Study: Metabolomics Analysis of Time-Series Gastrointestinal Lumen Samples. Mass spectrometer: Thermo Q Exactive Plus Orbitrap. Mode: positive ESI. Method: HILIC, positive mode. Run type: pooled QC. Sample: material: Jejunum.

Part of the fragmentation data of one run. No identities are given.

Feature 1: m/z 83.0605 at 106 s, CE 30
56.0499:2 83.0605:100

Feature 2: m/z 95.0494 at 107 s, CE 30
67.0546:26 95.0493:100

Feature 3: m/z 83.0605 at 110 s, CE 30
56.0499:2 83.0605:100

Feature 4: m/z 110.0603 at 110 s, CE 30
82.0653:3 110.0603:100

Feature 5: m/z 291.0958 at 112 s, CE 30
291.0959:100

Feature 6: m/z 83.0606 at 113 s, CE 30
56.0498:2 83.0605:100

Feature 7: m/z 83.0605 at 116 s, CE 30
56.0499:2 83.0605:100

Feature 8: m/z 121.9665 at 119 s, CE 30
79.0544:100 81.0700:71 107.0733:53

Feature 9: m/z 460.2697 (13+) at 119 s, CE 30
415.2138:45 424.3228:11 442.3333:100 460.2712:7 1119.0608:9

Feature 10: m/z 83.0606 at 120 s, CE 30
56.0499:2 83.0605:100

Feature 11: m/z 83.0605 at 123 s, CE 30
56.0499:2 83.0606:100

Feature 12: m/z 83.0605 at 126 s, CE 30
56.0499:2 83.0605:100

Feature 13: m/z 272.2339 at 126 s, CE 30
100.0757:18 100.1124:15 209.1666:11 227.1756:100

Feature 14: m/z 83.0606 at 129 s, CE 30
56.0499:2 83.0605:100

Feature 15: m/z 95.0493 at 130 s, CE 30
67.0544:54 95.0493:100

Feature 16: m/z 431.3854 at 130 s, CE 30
81.0702:100 91.9671:41 95.0857:89 173.1325:58 210.8944:47 228.1956:90 252.0443:47 301.7338:51

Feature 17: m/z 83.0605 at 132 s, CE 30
56.0499:2 83.0605:100

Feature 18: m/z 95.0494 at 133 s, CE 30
67.0543:33 95.0494:100

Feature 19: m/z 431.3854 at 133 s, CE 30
70.0655:45 81.0701:52 83.0858:37 95.0858:100 144.0556:29 161.2061:31 175.1492:30 280.9241:30

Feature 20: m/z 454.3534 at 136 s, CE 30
59.2221:77 70.1019:84 103.9262:88 112.4922:100 269.4491:90 359.1272:97

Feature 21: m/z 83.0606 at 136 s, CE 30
56.0499:2 83.0606:100

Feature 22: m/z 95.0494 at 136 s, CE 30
67.0543:22 95.0493:100

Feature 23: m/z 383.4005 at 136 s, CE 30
66.6169:64 153.5218:77 164.8190:70 188.0696:100

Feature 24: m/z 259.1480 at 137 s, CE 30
67.1406:91 77.1053:89 227.2480:100

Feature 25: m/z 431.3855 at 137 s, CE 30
70.0653:100 81.0704:66 95.0860:96 107.9496:45 111.0804:46 121.1015:53 131.0849:50 184.1459:50 193.1585:55 228.1981:50

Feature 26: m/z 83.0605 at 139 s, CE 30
56.0499:2 83.0606:100

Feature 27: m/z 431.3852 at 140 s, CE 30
70.0652:60 81.0699:100 95.0854:78 100.8895:46 173.1325:60 175.1493:49 215.1749:37 228.1969:57 312.1062:40 312.2962:54 330.7823:47

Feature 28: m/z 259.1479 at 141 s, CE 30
55.8415:64 60.9596:58 68.4490:56 104.8216:57 109.5695:56 114.0916:100 123.3431:65 142.0872:63 142.5072:59 152.4745:61

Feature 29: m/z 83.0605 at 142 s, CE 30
56.0498:2 83.0605:100

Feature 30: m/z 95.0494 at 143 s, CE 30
67.0544:24 95.0491:100

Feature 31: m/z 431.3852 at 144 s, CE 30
70.0656:95 81.0702:100 83.0860:80 93.0700:59 131.0875:67 140.8902:60 173.1341:83

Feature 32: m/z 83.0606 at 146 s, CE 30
56.0498:2 83.0605:100

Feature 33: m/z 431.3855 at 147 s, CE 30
69.9686:42 72.9149:42 81.0700:100 95.0856:69 156.8094:48 175.1500:69 193.1560:50 246.1978:45 312.2982:69

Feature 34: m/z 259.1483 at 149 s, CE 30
50.8539:74 100.2811:71 139.6977:71 142.0324:100 153.2193:74 232.4949:77

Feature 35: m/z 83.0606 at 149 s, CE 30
56.0499:2 83.0606:100

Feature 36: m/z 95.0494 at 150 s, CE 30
67.0543:46 95.0492:100

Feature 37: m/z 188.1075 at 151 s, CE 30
188.1074:100 188.1390:1 188.1463:1

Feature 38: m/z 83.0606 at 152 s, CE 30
56.0499:2 83.0606:100

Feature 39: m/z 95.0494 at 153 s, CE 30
67.0543:25 95.0494:100

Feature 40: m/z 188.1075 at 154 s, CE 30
144.0812:1 188.1075:100

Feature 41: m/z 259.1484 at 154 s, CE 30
56.6804:83 71.2833:84 92.7602:82 103.2123:93 106.5957:87 131.5987:96 143.0893:100 150.4908:84

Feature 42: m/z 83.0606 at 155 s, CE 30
56.0499:2 83.0605:100

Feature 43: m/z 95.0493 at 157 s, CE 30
67.0544:23 95.0495:100

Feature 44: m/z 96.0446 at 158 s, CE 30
79.0418:27 96.0446:100

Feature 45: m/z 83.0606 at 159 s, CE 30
56.0499:2 83.0605:100

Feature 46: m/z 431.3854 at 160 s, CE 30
81.0699:100 95.0860:77 106.9459:54 121.1016:49 175.1490:76 211.0832:68 228.1973:79 316.9455:51

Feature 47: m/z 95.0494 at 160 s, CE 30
67.0544:43 95.0494:100

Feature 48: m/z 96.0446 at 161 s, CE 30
79.0418:28 96.0446:100

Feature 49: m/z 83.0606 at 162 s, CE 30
56.0499:2 83.0605:100

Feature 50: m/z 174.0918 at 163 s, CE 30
174.0559:1 174.0919:100 174.1262:3

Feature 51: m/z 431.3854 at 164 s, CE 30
65.3256:39 67.6102:43 81.0702:74 92.3109:37 95.0857:100 164.4373:41

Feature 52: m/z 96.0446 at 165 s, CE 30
79.0419:26 96.0446:100

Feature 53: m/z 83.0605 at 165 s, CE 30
56.0499:2 83.0606:100

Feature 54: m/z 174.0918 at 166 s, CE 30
174.0918:100 174.1285:1

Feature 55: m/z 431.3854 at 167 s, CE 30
79.0544:48 81.0699:100 95.0857:57 97.1015:64 167.0580:45 171.0227:46 173.1331:54 175.1490:68 228.1953:71 242.2958:50 306.7936:52

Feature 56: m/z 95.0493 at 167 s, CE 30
67.0545:27 95.0495:100

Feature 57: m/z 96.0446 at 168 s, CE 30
79.0419:22 96.0446:100

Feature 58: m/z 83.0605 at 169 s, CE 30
56.0499:2 83.0605:100

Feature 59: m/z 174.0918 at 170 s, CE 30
174.0918:100 174.1269:4 174.1853:2

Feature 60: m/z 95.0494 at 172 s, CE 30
67.0544:41 95.0493:100

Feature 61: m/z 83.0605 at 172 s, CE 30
56.0499:2 83.0605:100

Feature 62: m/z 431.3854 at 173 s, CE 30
54.0755:44 198.1842:100 198.2054:80 259.7125:43

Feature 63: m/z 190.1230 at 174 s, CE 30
190.1231:100 190.1433:2

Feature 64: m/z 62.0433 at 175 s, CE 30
62.0371:59 62.0432:100

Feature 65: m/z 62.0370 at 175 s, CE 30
62.0371:63 62.0433:100

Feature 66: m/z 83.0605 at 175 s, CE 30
56.0498:2 83.0606:100

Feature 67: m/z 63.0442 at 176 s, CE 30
60.2735:2 63.0442:100

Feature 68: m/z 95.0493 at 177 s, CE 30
67.0546:53 95.0497:100

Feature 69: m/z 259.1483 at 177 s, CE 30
84.3109:9 106.9867:9 114.4683:9 114.7040:10 214.1082:100

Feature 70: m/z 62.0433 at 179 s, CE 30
62.0371:72 62.0432:100

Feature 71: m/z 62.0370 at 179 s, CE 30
62.0371:74 62.0432:100

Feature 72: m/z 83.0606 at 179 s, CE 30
56.0499:2 83.0605:100

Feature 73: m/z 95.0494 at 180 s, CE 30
67.0546:30 95.0497:100

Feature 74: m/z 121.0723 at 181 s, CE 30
55.0618:100
